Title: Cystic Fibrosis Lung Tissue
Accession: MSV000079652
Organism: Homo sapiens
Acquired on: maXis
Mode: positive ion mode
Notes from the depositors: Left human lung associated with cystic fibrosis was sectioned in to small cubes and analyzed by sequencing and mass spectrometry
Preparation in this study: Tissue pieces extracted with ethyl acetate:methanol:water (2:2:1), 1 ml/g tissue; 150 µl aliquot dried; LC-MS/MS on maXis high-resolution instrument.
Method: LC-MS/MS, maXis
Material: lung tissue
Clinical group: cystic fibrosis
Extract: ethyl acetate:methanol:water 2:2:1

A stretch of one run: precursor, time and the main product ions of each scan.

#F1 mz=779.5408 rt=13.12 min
146.982=331;
184.072=999;
185.077=80;
575.508=83;
576.499=63;
577.500=120;
597.481=240;
598.483=78;
599.448=95;
599.490=148;
600.500=65;
721.480=185;
722.484=167;
723.490=142;
724.491=60;
756.536=61;
776.523=59;
777.555=62

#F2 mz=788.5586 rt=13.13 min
124.994=53;
146.977=77;
184.073=999;
185.076=116;
186.070=50;
279.276=46;
605.529=36;
784.543=146;
784.589=114;
785.382=34;
785.590=136;
786.573=121;
788.563=139

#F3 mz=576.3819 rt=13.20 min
573.418=52;
574.854=42;
576.386=999

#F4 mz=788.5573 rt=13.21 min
98.986=59;
146.979=167;
164.013=43;
184.072=999;
185.078=168;
186.070=73;
605.444=39;
649.497=89;
729.475=70;
758.013=72;
780.465=60;
780.561=38;
783.573=39;
784.535=68;
784.581=155;
785.534=103;
785.590=125;
786.593=183

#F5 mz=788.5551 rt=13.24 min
124.998=101;
146.979=92;
167.981=74;
184.073=999;
185.073=119;
279.265=41;
605.534=51;
622.461=64;
768.566=50;
780.496=98;
780.552=66;
784.531=144;
784.575=119;
785.451=65;
785.533=85;
785.592=170;
786.543=140;
786.602=307

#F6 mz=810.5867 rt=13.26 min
146.984=299;
184.073=999;
185.075=73;
207.984=52;
265.247=117;
601.505=55;
623.440=55;
625.525=55;
627.531=56;
747.426=55;
783.571=76;
804.598=88;
806.527=105;
806.773=56;
807.508=151;
807.570=209;
808.589=211;
810.579=287

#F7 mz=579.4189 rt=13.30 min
399.326=53;
576.370=157;
576.872=70;
577.123=53;
577.368=61;
577.491=64;
579.421=999

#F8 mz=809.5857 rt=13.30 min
146.980=383;
147.990=97;
149.139=61;
184.073=999;
185.077=226;
601.525=92;
602.508=76;
603.539=69;
623.477=85;
747.497=82;
748.423=74;
780.553=102;
805.479=63;
805.571=167;
806.557=385;
807.529=221;
807.556=241;
809.583=288

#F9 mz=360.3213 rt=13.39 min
360.321=999

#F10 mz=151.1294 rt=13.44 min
120.043=36;
120.080=134;
121.079=42;
122.094=48;
134.095=389;
135.103=999;
136.102=96;
151.130=214

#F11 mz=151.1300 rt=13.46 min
106.073=29;
120.079=140;
134.096=346;
135.103=999;
136.107=146;
151.130=294

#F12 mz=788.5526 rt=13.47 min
124.996=94;
164.002=92;
184.072=999;
185.075=119;
603.496=64;
605.547=69;
719.489=74;
719.547=80;
729.472=64;
780.503=58;
780.569=99;
782.553=100;
784.562=140;
785.581=189;
786.517=229;
786.586=292;
786.987=86;
787.041=84

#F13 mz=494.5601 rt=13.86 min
242.282=40;
243.278=60;
492.377=45;
494.564=999

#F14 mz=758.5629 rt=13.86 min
98.984=27;
125.001=35;
146.979=78;
184.071=999;
185.076=43;
340.279=35;
447.267=35;
551.495=38;
573.472=32;
691.468=31;
697.438=26;
755.450=63;
756.539=143;
756.552=129;
758.565=358

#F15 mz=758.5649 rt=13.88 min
72.023=21;
98.977=25;
124.997=56;
146.982=82;
179.100=28;
184.072=999;
185.074=79;
186.082=23;
552.518=28;
573.485=30;
728.499=21;
728.546=29;
737.830=39;
754.516=25;
755.473=23;
756.181=20;
756.556=120;
758.572=320

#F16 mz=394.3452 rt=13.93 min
106.069=59;
134.094=422;
135.098=55;
282.224=90;
322.260=60;
323.244=101;
394.342=999

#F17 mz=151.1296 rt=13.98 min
95.067=18;
107.074=27;
119.069=29;
120.080=128;
121.087=29;
122.094=28;
134.095=232;
135.104=999;
136.108=102;
151.129=235

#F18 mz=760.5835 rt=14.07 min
104.108=27;
125.001=53;
134.991=22;
146.978=47;
184.073=999;
185.073=50;
623.485=25;
756.486=28;
756.559=19;
757.490=23;
757.545=47;
758.561=227;
760.575=173

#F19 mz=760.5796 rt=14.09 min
124.999=94;
146.980=149;
184.073=999;
185.077=143;
186.084=39;
756.483=42;
756.536=87;
757.552=52;
758.559=333;
760.582=206

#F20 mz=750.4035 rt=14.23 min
184.069=68;
364.266=53;
389.304=66;
606.562=52;
611.465=55;
611.518=65;
631.444=77;
653.300=67;
693.301=68;
693.353=96;
696.349=74;
709.380=999;
710.383=576;
711.383=546;
712.360=233;
712.392=180;
748.466=83;
748.520=106

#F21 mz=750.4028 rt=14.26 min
184.066=60;
361.274=78;
364.265=41;
390.290=40;
392.296=44;
512.314=49;
693.319=80;
709.381=999;
710.360=315;
710.398=526;
711.375=546;
712.360=139;
713.385=89;
747.495=89;
747.570=48;
748.510=97

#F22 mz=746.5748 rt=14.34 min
184.074=259;
603.523=90;
605.542=99;
606.499=102;
677.483=72;
693.348=110;
709.378=999;
710.382=263;
744.526=72;
746.572=138

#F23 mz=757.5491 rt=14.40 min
184.072=999;
185.057=60;
185.076=87;
551.459=43;
691.498=52;
697.453=48;
712.330=47;
712.374=79;
713.354=69;
713.429=56;
734.552=47;
754.528=41;
755.501=60

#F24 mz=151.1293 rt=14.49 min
91.056=25;
93.070=24;
94.067=23;
106.058=26;
107.062=38;
118.063=40;
120.076=95;
121.077=66;
122.097=39;
134.096=395;
135.103=999;
136.106=289;
137.103=55;
149.109=24;
151.130=255

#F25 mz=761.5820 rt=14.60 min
124.998=58;
146.982=27;
184.073=999;
185.075=109;
186.069=28;
502.300=44;
736.602=24;
757.520=28;
758.561=249;
759.574=197;
761.587=87

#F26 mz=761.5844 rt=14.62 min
120.968=52;
124.997=69;
164.017=47;
184.074=999;
185.079=134;
552.518=44;
576.505=77;
756.552=48;
757.535=124;
758.434=46;
758.570=286;
759.556=210;
759.980=46

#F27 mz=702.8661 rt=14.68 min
98.978=48;
158.962=244;
184.070=999;
226.950=366;
227.960=76;
362.916=63;
430.894=133;
430.914=201;
431.901=61;
498.906=88

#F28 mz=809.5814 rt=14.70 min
146.982=262;
184.073=999;
185.072=53;
265.256=67;
601.461=52;
605.535=71;
623.505=76;
625.526=50;
629.547=57;
728.702=42;
805.531=105;
805.573=62;
806.468=103;
806.528=241;
806.574=274;
807.499=83;
807.560=122;
809.590=215

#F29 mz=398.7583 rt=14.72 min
136.920=163;
158.927=149;
163.011=221;
214.919=320;
232.924=225;
295.190=223;
313.205=487;
319.191=773;
320.187=218;
321.206=421;
322.221=177;
331.212=252;
332.222=158;
337.205=999;
338.208=254;
339.219=295;
355.218=223;
398.759=175

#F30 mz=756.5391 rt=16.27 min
125.001=73;
146.983=132;
184.074=999;
752.523=69

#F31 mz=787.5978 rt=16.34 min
109.100=35;
124.992=57;
184.074=999;
185.069=92;
186.072=55;
603.469=55;
603.524=54;
605.532=130;
606.513=48;
685.395=40;
783.559=100;
784.585=324;
785.585=196;
787.591=159

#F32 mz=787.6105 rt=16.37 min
104.110=41;
125.000=46;
166.059=35;
184.074=999;
185.075=84;
186.076=32;
478.307=49;
504.301=27;
603.481=32;
603.539=42;
605.523=78;
605.553=104;
606.545=28;
663.431=26;
783.573=94;
784.582=194;
785.585=125;
787.600=82

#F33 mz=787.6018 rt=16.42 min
104.109=23;
125.002=45;
146.982=27;
161.125=26;
166.063=23;
184.072=999;
185.074=61;
186.079=33;
262.050=24;
339.278=21;
604.525=22;
605.534=77;
606.566=21;
783.536=53;
783.569=57;
784.580=173;
785.582=111;
787.602=112

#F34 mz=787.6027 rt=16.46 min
104.111=13;
125.001=32;
146.980=18;
184.073=999;
185.075=113;
186.072=29;
187.076=13;
262.053=12;
478.321=13;
578.527=16;
601.511=13;
605.552=23;
606.502=12;
783.484=29;
783.568=46;
784.580=155;
785.587=174;
787.600=62

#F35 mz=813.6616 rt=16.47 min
125.004=71;
146.982=85;
184.073=999;
185.078=130;
262.237=32;
627.530=40;
809.570=92;
809.585=72;
810.600=58;
811.564=111;
811.614=137;
811.688=55

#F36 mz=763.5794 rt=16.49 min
98.981=10;
124.999=38;
146.985=14;
184.073=999;
185.076=76;
186.076=49;
478.326=20;
728.524=24;
759.573=63;
760.579=271;
761.588=187

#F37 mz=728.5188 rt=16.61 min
123.113=77;
146.981=340;
184.072=797;
185.063=70;
211.203=58;
337.250=57;
364.244=66;
392.272=54;
413.187=54;
523.460=232;
524.469=54;
545.410=71;
546.412=57;
585.511=128;
669.425=54;
670.428=80;
726.540=101;
728.510=999

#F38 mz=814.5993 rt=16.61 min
124.998=35;
146.978=54;
184.017=25;
184.073=999;
185.080=48;
186.081=57;
208.003=32;
627.508=39;
629.476=25;
629.569=44;
630.539=28;
810.519=28;
810.591=113;
811.524=29;
811.590=105;
812.608=165

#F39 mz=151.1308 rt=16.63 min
120.072=168;
121.088=101;
134.099=730;
135.103=999;
136.102=270;
149.116=105;
151.129=471

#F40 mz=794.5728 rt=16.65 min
146.983=94;
184.073=999;
185.076=85;
441.243=72;
623.518=65;
651.508=54;
669.412=54;
751.451=70;
754.549=65;
780.478=58;
780.555=158;
781.504=53;
782.567=95;
783.481=67;
790.567=66;
791.564=65;
792.521=115;
792.564=197

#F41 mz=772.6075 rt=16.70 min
146.981=206;
184.073=999;
185.077=160;
313.272=54;
457.242=74;
627.528=53;
628.524=68;
669.459=49;
756.505=54;
756.558=149;
757.544=51;
758.579=86;
760.498=58;
768.519=52;
768.568=83;
770.491=83;
770.578=193;
772.608=316

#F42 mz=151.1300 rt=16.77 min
106.069=36;
120.080=123;
121.085=57;
134.094=259;
135.102=999;
136.108=111;
151.130=171

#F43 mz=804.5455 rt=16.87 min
146.981=847;
147.989=153;
184.070=999;
465.232=135;
504.346=140;
601.505=213;
603.486=169;
621.448=216;
621.489=165;
623.505=195;
625.529=189;
747.485=138;
783.588=188;
800.660=138;
801.460=131;
802.503=147;
802.565=200;
804.550=802

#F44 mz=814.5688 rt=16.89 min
146.977=199;
184.073=999;
185.081=127;
207.998=63;
262.054=49;
461.197=49;
627.543=112;
628.506=63;
781.540=66;
804.562=66;
808.590=40;
810.506=55;
810.572=77;
811.461=72;
811.602=107;
812.515=86;
812.597=136

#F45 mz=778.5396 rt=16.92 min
111.117=166;
146.983=999;
165.167=155;
184.073=597;
441.242=156;
575.510=226;
577.524=397;
596.474=237;
597.469=348;
598.498=174;
599.442=169;
599.481=252;
637.509=152;
754.534=320;
756.559=150;
774.535=255;
775.532=176;
778.549=404

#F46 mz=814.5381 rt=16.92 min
146.986=68;
150.131=74;
184.074=999;
185.078=110;
627.546=114;
628.542=62;
629.485=65;
675.507=62;
754.474=60;
755.466=71;
756.566=63;
806.526=63;
810.578=120;
810.592=149;
811.563=147;
811.622=160;
812.552=175;
812.598=248

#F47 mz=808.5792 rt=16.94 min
146.982=366;
184.072=999;
185.077=134;
207.996=93;
601.532=98;
603.516=110;
603.550=127;
604.529=78;
623.500=116;
624.507=74;
625.499=82;
627.480=90;
627.532=89;
782.572=71;
804.534=102;
805.557=91;
806.566=517;
808.582=876

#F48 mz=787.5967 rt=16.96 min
98.984=21;
125.001=70;
146.981=41;
184.073=999;
185.073=119;
186.089=19;
578.543=24;
605.516=31;
606.539=17;
729.429=19;
759.567=12;
760.541=19;
766.504=18;
783.477=18;
783.563=43;
784.578=127;
785.582=100;
787.607=94

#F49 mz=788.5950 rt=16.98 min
125.001=48;
146.979=61;
151.150=26;
184.073=999;
185.078=85;
186.079=24;
337.278=21;
463.224=28;
605.538=37;
606.566=25;
729.425=22;
754.538=23;
755.541=24;
782.567=33;
784.560=59;
785.586=126;
786.601=239;
788.606=117

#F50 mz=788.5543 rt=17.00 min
120.963=26;
125.000=70;
146.978=53;
184.072=999;
185.074=66;
186.082=24;
578.493=22;
603.489=29;
605.512=43;
605.556=51;
606.516=23;
606.565=33;
730.430=20;
754.538=27;
784.577=67;
785.581=96;
786.597=202;
788.552=99

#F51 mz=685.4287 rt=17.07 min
684.118=81;
685.436=999

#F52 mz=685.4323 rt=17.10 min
184.065=54;
685.431=999

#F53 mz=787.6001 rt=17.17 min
122.097=45;
124.993=20;
135.119=33;
146.978=27;
184.074=999;
185.072=89;
577.509=21;
600.471=36;
600.524=27;
601.490=32;
605.479=29;
605.529=48;
606.558=32;
782.518=26;
783.558=63;
784.579=122;
785.580=85;
787.604=130

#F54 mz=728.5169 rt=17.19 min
146.981=65;
166.064=43;
184.074=403;
339.301=28;
390.282=26;
523.463=50;
524.469=28;
545.451=30;
669.430=39;
685.437=999;
686.440=619;
687.442=181;
688.370=25;
688.448=28;
724.515=57;
725.508=25;
726.447=25;
728.518=176

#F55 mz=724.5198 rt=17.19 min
146.982=39;
164.001=27;
184.076=58;
339.293=35;
495.272=34;
583.493=44;
585.503=27;
663.382=32;
663.474=31;
664.458=33;
685.436=999;
685.623=31;
686.391=331;
686.440=462;
687.388=71;
687.444=100;
722.421=27;
724.516=63

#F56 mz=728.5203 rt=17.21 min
146.984=154;
184.074=369;
185.076=28;
339.288=32;
340.300=37;
392.309=31;
413.210=39;
669.399=33;
683.180=27;
685.436=999;
686.443=658;
686.785=31;
687.442=191;
688.381=34;
688.432=54;
691.060=27;
726.516=32;
728.522=158

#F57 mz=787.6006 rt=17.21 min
122.096=47;
123.086=23;
124.998=45;
146.976=48;
184.072=999;
185.077=74;
265.251=31;
601.530=29;
603.495=23;
663.496=35;
698.482=25;
729.487=55;
754.553=30;
783.522=74;
783.571=58;
784.564=147;
785.575=163

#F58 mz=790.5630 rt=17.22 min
124.998=56;
130.158=49;
134.992=79;
146.982=165;
184.073=999;
185.069=183;
186.077=74;
605.553=109;
625.518=50;
754.486=52;
754.537=80;
768.546=52;
786.582=106;
787.609=182;
788.463=69;
788.581=205

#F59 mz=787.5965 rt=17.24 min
122.090=104;
123.099=44;
125.004=68;
125.104=49;
146.981=54;
184.071=999;
185.074=124;
186.072=31;
600.504=31;
605.521=40;
723.504=26;
756.514=32;
782.546=26;
783.556=47;
784.511=82;
784.577=178;
785.494=48;
785.573=134

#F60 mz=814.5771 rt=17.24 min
123.114=27;
135.099=61;
146.965=84;
148.110=59;
150.084=32;
150.127=999;
151.131=160;
152.136=51;
184.070=212;
185.081=39;
461.203=49;
746.501=38;
751.503=33;
810.605=41;
811.583=44;
812.507=49;
812.607=91;
814.576=50

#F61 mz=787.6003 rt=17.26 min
122.096=167;
123.084=36;
124.081=42;
125.003=35;
146.983=86;
184.073=999;
185.075=174;
186.231=34;
602.494=39;
605.512=51;
605.559=63;
782.564=61;
783.570=65;
784.532=86;
784.589=92;
785.516=43;
785.571=59;
787.599=117

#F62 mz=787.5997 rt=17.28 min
98.985=20;
122.098=69;
123.101=32;
124.994=31;
146.981=78;
184.072=999;
185.073=85;
601.509=19;
602.500=29;
603.481=20;
603.514=42;
729.468=21;
782.519=22;
782.567=23;
783.545=59;
784.581=54;
785.567=87;
787.604=98

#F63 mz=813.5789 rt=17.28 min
134.093=30;
135.104=43;
146.980=58;
150.128=999;
151.129=83;
184.072=233;
207.996=50;
463.221=29;
631.514=29;
677.503=27;
754.472=23;
808.568=26;
809.537=25;
809.603=38;
810.533=109;
810.595=80;
811.467=27;
811.573=56

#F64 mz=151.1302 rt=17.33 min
106.068=37;
107.072=30;
119.069=35;
120.082=89;
122.095=32;
132.079=22;
134.096=488;
135.104=999;
136.105=165;
151.130=180

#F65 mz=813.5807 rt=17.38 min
135.101=46;
146.980=181;
150.127=999;
151.130=151;
184.073=299;
185.077=122;
461.208=65;
463.231=73;
606.548=62;
625.504=64;
627.529=60;
629.500=101;
809.545=81;
810.592=282;
811.544=112;
811.605=47

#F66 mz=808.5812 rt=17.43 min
125.000=116;
146.981=529;
150.126=341;
184.073=999;
185.072=92;
207.990=93;
262.053=95;
469.243=71;
601.523=135;
603.534=142;
604.532=74;
624.500=124;
625.500=132;
625.537=75;
626.523=76;
805.559=91;
806.573=642;
808.580=546

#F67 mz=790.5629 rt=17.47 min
146.981=141;
184.073=999;
185.070=195;
437.210=77;
573.490=65;
603.469=77;
603.552=130;
605.539=149;
606.545=115;
747.492=68;
754.496=80;
754.535=68;
756.571=63;
786.570=157;
786.606=85;
787.588=78;
788.535=258;
788.592=179

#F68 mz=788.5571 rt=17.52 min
98.986=52;
124.998=33;
146.978=89;
184.072=999;
185.072=108;
186.069=39;
226.953=34;
524.311=35;
601.518=27;
604.501=32;
605.547=38;
784.538=59;
784.588=84;
785.453=32;
785.552=91;
785.599=92;
786.600=332;
788.561=131

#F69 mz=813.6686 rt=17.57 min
146.979=78;
184.072=999;
185.083=86;
186.073=75;
473.166=46;
503.173=69;
603.539=80;
755.484=72;
809.579=169;
810.542=69;
810.599=180;
811.610=66;
811.666=119;
813.670=119

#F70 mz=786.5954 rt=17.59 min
104.107=19;
124.994=32;
146.982=64;
163.009=23;
184.074=999;
185.072=50;
186.077=20;
478.334=21;
504.362=19;
578.520=16;
601.497=27;
782.496=23;
782.554=44;
783.487=19;
783.565=58;
784.524=75;
784.574=123;
786.589=196

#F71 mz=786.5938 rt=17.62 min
104.102=63;
124.992=85;
146.984=166;
184.073=999;
185.073=109;
478.291=55;
577.494=55;
700.898=86;
745.537=89;
782.484=60;
782.558=122;
783.525=78;
784.582=229;
786.596=272
